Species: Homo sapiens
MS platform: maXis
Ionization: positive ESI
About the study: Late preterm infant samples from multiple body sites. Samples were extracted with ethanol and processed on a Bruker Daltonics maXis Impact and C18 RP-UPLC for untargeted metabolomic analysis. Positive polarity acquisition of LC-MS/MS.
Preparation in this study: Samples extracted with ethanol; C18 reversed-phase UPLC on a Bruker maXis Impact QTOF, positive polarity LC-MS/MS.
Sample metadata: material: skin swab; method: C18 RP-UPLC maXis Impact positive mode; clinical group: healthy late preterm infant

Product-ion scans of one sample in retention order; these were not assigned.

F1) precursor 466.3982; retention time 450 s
85.104, 17
89.063, 100
133.090, 88
161.069, 10
162.983, 10
177.117, 38
180.996, 38
199.008, 10
252.176, 37
283.183, 10

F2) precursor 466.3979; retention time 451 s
71.088, 16
85.104, 19
89.063, 82
133.090, 100
161.070, 9
177.118, 27
180.997, 31
199.007, 9
252.175, 14
283.187, 12

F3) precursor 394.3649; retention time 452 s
71.089, 14
89.062, 83
113.138, 12
133.089, 72
151.099, 20
177.115, 16
195.130, 100
196.132, 17
230.162, 19
377.340, 15

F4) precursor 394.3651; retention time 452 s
71.089, 17
85.106, 23
89.064, 45
133.089, 100
151.100, 24
195.131, 78
205.018, 14
230.157, 15
377.340, 18
391.763, 21

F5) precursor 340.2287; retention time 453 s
105.037, 27
163.080, 25
183.086, 13
207.060, 24
249.126, 12
251.088, 29
277.104, 23
280.272, 16
298.283, 27
340.230, 100

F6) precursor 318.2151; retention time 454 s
149.063, 26
150.067, 18
161.069, 16
163.034, 17
181.045, 17
205.099, 16
207.061, 23
251.089, 49
277.103, 20
318.215, 100

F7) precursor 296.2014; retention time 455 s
161.070, 22
163.034, 20
181.043, 18
183.083, 26
205.099, 31
207.060, 44
233.078, 24
251.089, 40
277.105, 23
296.201, 100

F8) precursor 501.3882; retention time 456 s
251.089, 1
443.349, 2
444.353, 1
459.313, 1
485.358, 1
499.378, 2
501.389, 100

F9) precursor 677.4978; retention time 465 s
337.064, 1
337.114, 9
338.118, 2
355.295, 1
365.146, 20
366.148, 3
675.467, 1
677.498, 100

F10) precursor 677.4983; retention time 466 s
337.116, 9
338.119, 2
365.146, 15
366.149, 4
675.480, 1
677.498, 100

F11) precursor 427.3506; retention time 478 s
125.066, 3
151.080, 3
157.107, 3
159.119, 3
199.154, 3
273.229, 5
381.324, 14
382.329, 7
411.361, 2
427.349, 100

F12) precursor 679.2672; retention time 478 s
133.090, 1
337.113, 41
338.118, 10
365.145, 100
366.149, 19
367.153, 4
676.464, 1
677.403, 3
677.496, 82

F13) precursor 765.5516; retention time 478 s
337.113, 3
449.314, 22
450.317, 8
451.279, 6
452.281, 2
762.519, 1
763.529, 2
765.551, 100

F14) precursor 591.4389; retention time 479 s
121.067, 1
337.109, 1
393.360, 2
411.372, 100
412.376, 27
413.379, 4
429.382, 4
430.387, 2
589.443, 54
591.444, 5

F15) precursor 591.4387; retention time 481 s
95.087, 1
333.288, 1
393.358, 2
411.373, 65
412.376, 22
413.377, 3
429.382, 4
571.438, 1
589.442, 100
591.444, 8

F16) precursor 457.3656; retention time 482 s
175.152, 4
187.156, 4
421.358, 33
422.361, 13
437.353, 12
438.350, 4
439.366, 14
440.372, 4
455.363, 76
457.360, 100

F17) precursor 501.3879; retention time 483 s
499.324, 1
499.377, 5
501.386, 100

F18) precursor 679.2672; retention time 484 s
337.113, 48
338.116, 10
339.115, 2
365.077, 2
365.145, 100
366.148, 27
367.153, 4
676.465, 2
677.274, 1
677.497, 62

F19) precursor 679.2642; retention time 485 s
243.108, 1
337.113, 48
338.117, 8
339.115, 2
365.145, 100
366.149, 22
367.145, 3
677.249, 1
677.368, 1
677.495, 61

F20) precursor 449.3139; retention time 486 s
447.319, 10
449.313, 100

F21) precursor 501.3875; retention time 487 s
498.286, 1
499.365, 1
501.387, 100

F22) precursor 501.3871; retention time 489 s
442.226, 2
498.292, 2
499.277, 1
499.369, 3
501.387, 100

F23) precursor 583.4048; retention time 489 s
89.063, 1
177.117, 2
267.164, 2
337.107, 1
558.029, 2
580.385, 2
581.289, 2
581.355, 2
581.418, 2
583.405, 100

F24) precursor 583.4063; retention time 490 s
117.094, 2
133.089, 3
175.138, 2
227.135, 2
267.159, 2
483.375, 2
580.356, 2
580.394, 3
581.385, 2
583.404, 100

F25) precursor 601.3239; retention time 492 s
179.073, 10
259.040, 12
315.104, 36
316.106, 5
471.185, 10
499.255, 11
527.250, 15
528.254, 4
545.261, 14
601.324, 100

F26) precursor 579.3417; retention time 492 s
180.994, 49
199.005, 9
219.009, 9
235.006, 35
237.057, 8
244.990, 24
263.001, 100
264.003, 10
319.065, 16
449.203, 9

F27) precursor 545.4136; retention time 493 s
337.111, 12
543.393, 11
545.415, 100

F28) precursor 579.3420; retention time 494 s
152.998, 7
180.994, 51
199.006, 9
219.010, 9
235.006, 34
237.058, 9
244.991, 17
263.001, 100
264.004, 10
319.065, 13

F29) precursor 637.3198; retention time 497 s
325.208, 8
337.031, 29
337.112, 10
393.095, 41
469.125, 7
525.191, 36
526.193, 9
581.256, 100
582.260, 34
637.319, 33

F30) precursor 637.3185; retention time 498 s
325.202, 17
337.031, 21
337.111, 17
393.095, 41
469.125, 9
525.191, 29
526.191, 8
581.255, 100
582.259, 39
637.320, 36

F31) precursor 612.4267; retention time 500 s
283.272, 3
317.178, 2
389.185, 2
393.370, 2
505.343, 2
609.353, 3
609.422, 6
609.906, 4
610.432, 2
612.424, 100

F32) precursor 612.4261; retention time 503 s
180.996, 2
259.040, 2
269.141, 2
315.107, 2
609.343, 3
609.414, 4
609.907, 2
610.356, 1
610.418, 2
612.425, 100

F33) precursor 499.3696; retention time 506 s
149.061, 5
455.357, 5
497.334, 9
497.380, 15
499.370, 100

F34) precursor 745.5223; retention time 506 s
309.278, 2
337.109, 2
743.482, 2
743.534, 2
745.521, 100

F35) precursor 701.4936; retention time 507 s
311.296, 1
337.113, 1
365.143, 2
698.465, 1
699.426, 1
699.472, 3
701.494, 100

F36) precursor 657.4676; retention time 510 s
337.114, 3
338.118, 3
611.915, 3
655.461, 3
657.465, 100

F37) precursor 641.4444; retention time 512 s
117.094, 3
305.166, 3
325.207, 10
326.209, 4
337.110, 14
638.437, 2
639.400, 4
639.439, 5
641.447, 100

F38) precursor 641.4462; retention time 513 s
133.088, 1
325.205, 11
326.199, 1
337.112, 8
638.392, 1
638.441, 2
638.936, 1
639.394, 3
639.456, 2
641.445, 100

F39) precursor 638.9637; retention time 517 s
117.095, 18
175.140, 14
325.203, 100
326.208, 17
337.108, 70
447.306, 17
505.345, 13
621.430, 16
635.441, 15
637.431, 17

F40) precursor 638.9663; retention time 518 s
117.095, 13
305.161, 15
325.204, 100
326.210, 18
337.112, 73
338.118, 12
621.425, 12
635.421, 13
635.493, 12
637.433, 19

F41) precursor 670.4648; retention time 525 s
233.895, 1
325.201, 1
365.138, 4
366.149, 1
447.307, 2
667.410, 5
667.522, 5
668.423, 2
668.527, 3
670.465, 100

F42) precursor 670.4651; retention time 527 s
117.093, 1
175.134, 1
325.205, 2
365.140, 3
389.254, 1
563.378, 1
667.408, 3
667.516, 3
668.518, 2
670.466, 100

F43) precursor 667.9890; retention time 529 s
117.093, 86
175.138, 43
186.131, 64
325.207, 68
365.145, 73
366.152, 40
563.389, 41
664.475, 54
665.494, 100
666.463, 47

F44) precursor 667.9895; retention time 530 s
175.140, 35
325.205, 56
337.113, 41
365.141, 100
389.266, 31
447.306, 38
563.388, 31
621.424, 31
664.475, 44
665.494, 78

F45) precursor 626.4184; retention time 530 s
476.997, 2
478.996, 2
540.016, 2
541.017, 8
559.028, 3
622.039, 5
623.043, 100
623.388, 3
624.043, 28
626.421, 15

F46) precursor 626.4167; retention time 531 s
478.000, 2
540.012, 2
541.016, 11
542.025, 2
622.043, 5
623.041, 100
623.387, 3
624.046, 21
624.395, 2
626.422, 9

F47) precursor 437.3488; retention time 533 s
133.104, 1
173.138, 1
175.155, 2
177.165, 1
189.168, 1
235.171, 1
287.240, 2
419.342, 5
420.342, 2
437.349, 100

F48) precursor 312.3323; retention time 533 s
88.076, 5
95.088, 7
105.035, 31
149.063, 94
312.332, 100

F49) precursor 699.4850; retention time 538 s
117.094, 2
337.108, 1
349.187, 2
389.265, 1
447.298, 1
459.324, 1
563.380, 1
696.451, 1
697.466, 2
699.485, 100

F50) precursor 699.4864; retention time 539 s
117.095, 1
175.138, 1
313.210, 1
337.109, 1
447.302, 1
505.340, 1
563.378, 1
696.464, 1
696.956, 1
699.486, 100

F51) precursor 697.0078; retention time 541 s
117.092, 61
157.105, 85
175.135, 79
331.214, 59
337.113, 60
389.255, 100
505.345, 97
621.430, 82
693.479, 67
694.472, 81

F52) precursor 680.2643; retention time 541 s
87.045, 3
108.088, 5
115.078, 4
117.092, 6
157.124, 3
175.135, 6
337.110, 48
338.113, 8
365.142, 100
366.144, 21

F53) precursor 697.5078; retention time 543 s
355.308, 9
384.332, 100
385.341, 8
401.357, 57
402.361, 10
505.348, 8
563.397, 7
621.427, 8
665.604, 49
695.471, 12

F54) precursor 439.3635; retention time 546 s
133.106, 5
137.134, 4
149.103, 4
175.150, 4
177.126, 4
189.169, 4
233.159, 4
287.241, 6
437.350, 6
439.363, 100

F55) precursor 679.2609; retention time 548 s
117.095, 3
337.110, 48
338.111, 11
365.141, 100
366.144, 25
367.146, 4
381.389, 10
645.636, 13
646.641, 4
677.451, 5

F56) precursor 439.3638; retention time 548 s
175.148, 8
184.169, 7
301.220, 7
437.349, 9
439.365, 100

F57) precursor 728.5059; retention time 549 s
175.131, 1
337.109, 1
389.260, 2
447.302, 1
724.977, 1
725.501, 6
725.837, 10
726.170, 8
726.512, 4
728.507, 100

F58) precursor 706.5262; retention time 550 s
99.082, 9
108.087, 23
115.077, 10
117.093, 21
137.108, 8
157.126, 9
175.136, 21
365.140, 100
366.146, 35
703.536, 8

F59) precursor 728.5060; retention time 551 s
389.255, 1
447.298, 1
505.343, 1
563.383, 2
679.469, 1
725.502, 5
725.844, 6
726.176, 5
726.508, 2
728.506, 100

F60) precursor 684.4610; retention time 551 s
337.111, 11
364.362, 8
365.142, 10
366.146, 17
367.145, 8
381.389, 28
645.638, 23
646.645, 11
661.953, 9
684.458, 100

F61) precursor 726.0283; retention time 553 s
117.093, 79
175.135, 50
186.126, 62
337.111, 63
447.301, 100
505.344, 98
563.379, 62
621.430, 62
723.409, 79
724.471, 80

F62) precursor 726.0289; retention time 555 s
115.075, 25
117.092, 26
157.105, 28
313.202, 29
337.109, 100
389.261, 31
447.298, 36
505.339, 37
563.384, 34
723.401, 33

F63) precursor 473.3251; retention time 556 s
249.071, 16
250.073, 4
305.134, 39
306.137, 11
361.198, 100
362.202, 21
417.263, 23
418.260, 8
471.333, 3
473.328, 4

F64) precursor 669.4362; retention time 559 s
325.203, 9
337.109, 7
365.141, 15
366.148, 6
646.431, 13
646.936, 7
647.429, 5
667.413, 13
669.440, 100

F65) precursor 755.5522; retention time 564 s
157.105, 89
175.135, 73
186.127, 64
389.259, 68
447.303, 81
505.347, 67
563.385, 86
621.420, 100
679.470, 97
737.514, 72

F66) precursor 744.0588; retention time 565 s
117.092, 71
175.136, 52
186.126, 35
389.256, 77
447.299, 100
505.340, 73
563.381, 61
621.425, 47
679.468, 49
737.509, 46

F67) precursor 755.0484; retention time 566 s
117.095, 83
175.132, 85
186.126, 86
233.170, 56
389.258, 81
447.304, 91
505.346, 98
563.380, 100
621.418, 66
679.467, 66

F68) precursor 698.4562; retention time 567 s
337.109, 8
384.331, 5
475.296, 6
665.602, 4
675.447, 9
675.962, 5
698.456, 100

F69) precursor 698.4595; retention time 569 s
337.107, 8
384.333, 11
675.451, 7
695.556, 5
698.458, 100

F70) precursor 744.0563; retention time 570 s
115.076, 29
117.093, 25
175.136, 16
389.256, 36
447.297, 22
505.339, 20
563.380, 17
679.474, 15
737.509, 15
742.500, 100

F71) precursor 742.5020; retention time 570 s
115.076, 15
117.094, 9
387.239, 6
389.256, 7
445.282, 9
447.304, 11
505.342, 12
563.383, 8
621.424, 7
742.504, 100

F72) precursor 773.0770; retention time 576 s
117.092, 62
175.135, 74
331.214, 43
389.256, 86
447.296, 100
505.341, 95
563.383, 85
621.426, 73
679.464, 60
737.509, 42

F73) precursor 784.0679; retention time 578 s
115.076, 53
117.092, 63
175.138, 44
337.106, 37
389.254, 41
447.298, 100
505.343, 52
563.381, 71
621.426, 43
679.468, 66

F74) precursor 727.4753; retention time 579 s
108.088, 8
117.092, 6
137.108, 9
505.337, 5
725.504, 15
725.839, 21
727.480, 100

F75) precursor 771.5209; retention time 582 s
115.078, 16
117.091, 13
175.132, 8
389.255, 12
447.299, 18
505.339, 13
563.380, 14
621.423, 13
679.465, 13
771.523, 100

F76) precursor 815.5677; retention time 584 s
117.092, 2
175.135, 1
186.125, 2
337.108, 4
467.321, 1
505.335, 1
563.388, 2
737.516, 1
815.566, 100

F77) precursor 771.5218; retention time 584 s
115.077, 7
117.092, 9
233.180, 9
331.212, 7
389.249, 7
447.292, 8
505.339, 8
563.382, 8
737.521, 7
771.524, 100

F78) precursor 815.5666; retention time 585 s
117.093, 1
175.135, 1
337.106, 1
447.296, 1
505.335, 1
563.389, 2
564.386, 1
621.424, 1
679.475, 2
815.567, 100

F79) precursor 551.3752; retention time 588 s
155.082, 9
174.076, 12
203.095, 12
232.119, 14
247.048, 7
249.066, 13
282.285, 8
296.260, 7
494.009, 7
551.374, 100

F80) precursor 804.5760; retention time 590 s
115.077, 65
117.092, 82
157.105, 55
389.254, 96
447.298, 94
505.340, 100
563.382, 82
621.426, 73
679.465, 72
737.508, 59

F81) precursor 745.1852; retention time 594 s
337.107, 9
679.462, 5
745.186, 100

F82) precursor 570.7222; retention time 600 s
87.046, 2
162.082, 2
174.069, 4
203.095, 3
233.112, 2
247.048, 3
249.065, 4
261.136, 2
505.344, 2
570.721, 100

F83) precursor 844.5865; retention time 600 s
157.127, 1
175.135, 2
186.129, 1
233.177, 1
244.168, 1
337.111, 1
563.384, 1
679.483, 1
680.468, 1
844.587, 100

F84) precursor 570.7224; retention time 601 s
174.074, 5
232.116, 3
247.044, 3
249.067, 4
251.063, 3
261.139, 3
262.138, 3
365.146, 2
447.298, 3
570.723, 100

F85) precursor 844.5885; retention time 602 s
157.104, 1
175.137, 2
186.125, 1
337.107, 1
447.296, 2
505.345, 1
563.379, 2
621.422, 1
679.467, 2
844.587, 100

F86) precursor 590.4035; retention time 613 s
99.081, 2
174.073, 5
203.091, 2
232.114, 2
249.065, 2
389.250, 2
409.271, 2
505.336, 2
563.385, 1
590.403, 100

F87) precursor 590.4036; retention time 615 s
155.080, 3
174.074, 2
175.073, 3
232.115, 2
233.113, 2
365.144, 2
409.271, 1
447.286, 1
448.303, 1
590.402, 100

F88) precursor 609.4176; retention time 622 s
115.075, 2
174.070, 3
203.096, 4
232.120, 2
371.252, 2
389.256, 2
409.268, 2
447.292, 2
609.416, 100

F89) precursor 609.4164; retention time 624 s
115.075, 1
117.092, 2
174.074, 2
175.070, 2
203.094, 4
232.115, 2
389.254, 2
409.271, 2
563.380, 2
609.415, 100

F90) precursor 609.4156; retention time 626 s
155.079, 1
174.073, 1
203.095, 2
233.116, 1
249.061, 2
380.252, 1
389.253, 2
505.333, 1
597.317, 1
609.416, 100

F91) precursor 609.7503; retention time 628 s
174.073, 1
203.095, 1
232.115, 3
233.110, 2
249.068, 1
389.254, 2
447.297, 2
505.340, 1
563.376, 2
609.751, 100

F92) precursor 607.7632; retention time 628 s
155.080, 53
174.072, 71
203.095, 100
232.115, 58
261.137, 96
389.248, 57
409.269, 67
447.301, 88
467.315, 57
563.378, 73

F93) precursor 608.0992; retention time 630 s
117.094, 42
155.081, 42
174.075, 77
203.094, 32
232.115, 100
389.261, 80
409.270, 38
447.301, 41
496.330, 44
564.386, 36

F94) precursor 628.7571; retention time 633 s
232.112, 4
628.763, 100

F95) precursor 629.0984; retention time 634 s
174.074, 3
249.048, 2
250.866, 2
262.135, 2
286.884, 3
380.253, 3
409.268, 3
447.297, 3
629.094, 100

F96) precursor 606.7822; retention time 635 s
87.045, 45
99.081, 97
115.077, 100
117.094, 99
137.109, 35
157.124, 40
174.079, 35
175.132, 62
232.112, 48
604.416, 35

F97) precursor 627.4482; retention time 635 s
203.095, 5
389.258, 5
447.298, 8
541.007, 4
542.016, 7
560.025, 5
624.036, 100
624.381, 8
625.042, 13
625.389, 4

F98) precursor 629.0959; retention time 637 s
117.091, 2
175.133, 2
232.119, 2
249.066, 2
389.251, 1
447.291, 2
505.336, 2
563.379, 2
621.417, 2
629.097, 100

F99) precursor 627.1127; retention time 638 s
174.074, 12
232.114, 9
438.294, 8
447.297, 8
505.339, 8
542.010, 9
563.385, 8
623.036, 10
624.037, 100
625.040, 14

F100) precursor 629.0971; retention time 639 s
203.095, 2
232.117, 2
380.247, 2
409.268, 2
447.287, 2
467.316, 2
505.341, 2
563.376, 3
621.427, 2
629.097, 100
